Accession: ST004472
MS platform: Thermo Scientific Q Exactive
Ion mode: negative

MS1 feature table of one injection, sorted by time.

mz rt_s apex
387.788 901 1.8e5
85.595 901 8.1e4
72.072 901 5.8e4
826.014 901 4.3e5
933.026 901 3.4e5
619.019 901 3.4e5
155.032 901 2.9e5
209.999 901 1.9e5
304.945 901 7.3e4
717.017 902 2.6e5
280.978 902 2.5e5
305.855 902 2.1e5
587.475 902 1.6e5
703.010 902 3.8e5
785.013 902 3.0e5
504.995 902 2.0e5
158.939 903 2.0e5
833.984 903 1.7e5
956.486 904 2.1e5
810.525 904 2.6e5
908.518 904 2.3e5
113.993 904 2.0e5
621.996 904 1.1e5
329.987 904 9.1e4
340.989 904 6.2e4
141.048 905 3.1e5
374.013 905 9.4e4
140.985 905 3.1e5
785.514 905 2.2e5
141.123 905 1.6e5
690.991 905 7.6e4
757.042 906 4.5e5
662.009 906 3.9e5
554.039 906 3.6e5
592.027 906 3.0e5
699.000 906 2.8e5
839.545 906 2.6e5
949.520 906 9.1e4
99.037 906 6.6e4
674.538 906 3.8e5
621.008 906 2.7e5
141.038 906 2.3e5
961.002 906 1.7e5
728.523 906 1.7e5
800.048 906 1.7e5
985.507 907 2.9e5
140.987 907 2.4e5
949.019 907 2.2e5
87.045 907 1.6e5
647.971 907 6.8e4
792.483 907 4.0e5
124.001 907 4.0e5
82.002 907 2.5e5
919.998 907 2.4e5
915.486 907 2.3e5
714.431 907 2.0e5
851.526 907 1.9e5
744.011 908 3.8e5
128.004 908 2.9e5
826.515 908 2.6e5
863.005 908 2.4e5
388.274 908 1.9e5
100.009 908 1.7e5
785.013 909 3.6e5
897.496 909 3.5e5
908.017 909 3.4e5
225.026 909 2.8e5
755.992 909 2.5e5
444.984 909 2.3e5
410.970 909 1.7e5
318.068 909 9.4e4
456.008 909 8.9e4
125.993 909 8.3e4
586.998 909 8.1e4
472.036 909 4.0e5
633.545 909 3.2e5
374.005 909 2.4e5
82.003 909 2.2e5
306.198 909 2.1e5
304.961 909 2.0e5
715.648 909 2.0e5
142.966 909 1.1e5
867.016 910 3.6e5
674.537 910 3.0e5
963.050 910 2.7e5
306.196 910 2.2e5
387.112 910 8.9e4
470.357 910 8.9e4
260.998 910 6.2e4
551.439 910 4.1e5
632.530 910 3.6e5
636.043 910 3.5e5
633.537 910 2.9e5
714.424 910 2.2e5
701.022 910 2.2e5
292.003 910 2.0e5
703.512 910 1.0e5
669.001 910 8.3e4
715.538 911 4.5e5
605.016 911 1.9e5
141.124 911 1.6e5
996.986 911 9.6e4
97.026 911 6.7e4
781.003 911 3.2e5
305.855 911 2.1e5
813.015 911 1.9e5
803.960 911 1.8e5
621.997 911 8.7e4
113.993 911 8.6e4
718.046 912 2.7e5
140.985 912 2.6e5
526.987 912 1.4e5
305.857 912 1.4e5
143.107 912 1.2e5
469.707 912 8.9e4
649.008 912 4.0e5
632.523 912 2.9e5
305.196 912 2.6e5
140.008 912 1.6e5
141.047 913 2.5e5
698.999 913 2.5e5
226.027 913 1.9e5
141.053 913 1.6e5
140.982 913 1.5e5
223.916 913 1.4e5
140.910 913 1.2e5
895.016 913 6.0e4
594.988 914 4.3e5
511.025 914 2.0e5
804.463 914 1.4e5
960.999 914 1.3e5
577.547 914 1.2e5
754.973 914 6.0e4
534.492 914 2.5e5
404.003 914 7.8e4
553.987 915 3.7e5
740.978 915 2.2e5
587.475 915 2.2e5
647.970 915 2.0e5
141.235 915 1.9e5
262.876 915 1.4e5
180.931 915 1.2e5
223.057 915 1.2e5
512.985 915 3.4e5
429.022 915 2.3e5
717.017 915 2.0e5
504.970 915 1.9e5
82.003 915 1.7e5
224.999 915 1.7e5
884.955 915 1.4e5
676.992 915 1.4e5
344.813 915 1.4e5
508.963 915 1.2e5
546.472 915 5.6e4
628.476 916 1.9e5
885.962 916 1.7e5
721.957 916 1.5e5
576.972 916 1.3e5
545.014 916 1.2e5
114.936 916 4.2e5
545.971 916 3.3e5
238.994 916 2.2e5
472.003 916 2.1e5
595.490 916 1.6e5
181.086 916 1.6e5
352.212 916 1.4e5
463.011 916 1.3e5
263.148 916 1.2e5
565.968 916 1.1e5
99.037 916 1.1e5
658.975 917 3.7e5
201.020 917 2.9e5
265.074 917 1.7e5
802.952 917 1.4e5
513.487 917 1.1e5
104.035 917 1.1e5
113.993 917 8.8e4
330.999 917 8.5e4
856.944 917 6.6e4
390.000 918 4.3e5
307.997 918 3.0e5
101.060 918 2.1e5
606.969 918 1.4e5
183.013 918 1.4e5
720.949 918 8.6e4
292.010 918 7.9e4
590.966 918 7.5e4
225.994 918 3.8e5
598.954 918 3.6e5
200.054 918 2.4e5
516.950 918 2.1e5
185.076 918 1.8e5
137.027 918 1.6e5
524.966 918 1.4e5
340.989 918 1.3e5
639.954 918 1.2e5
318.068 918 1.2e5
149.055 918 1.1e5
267.090 918 1.1e5
203.032 918 1.0e5
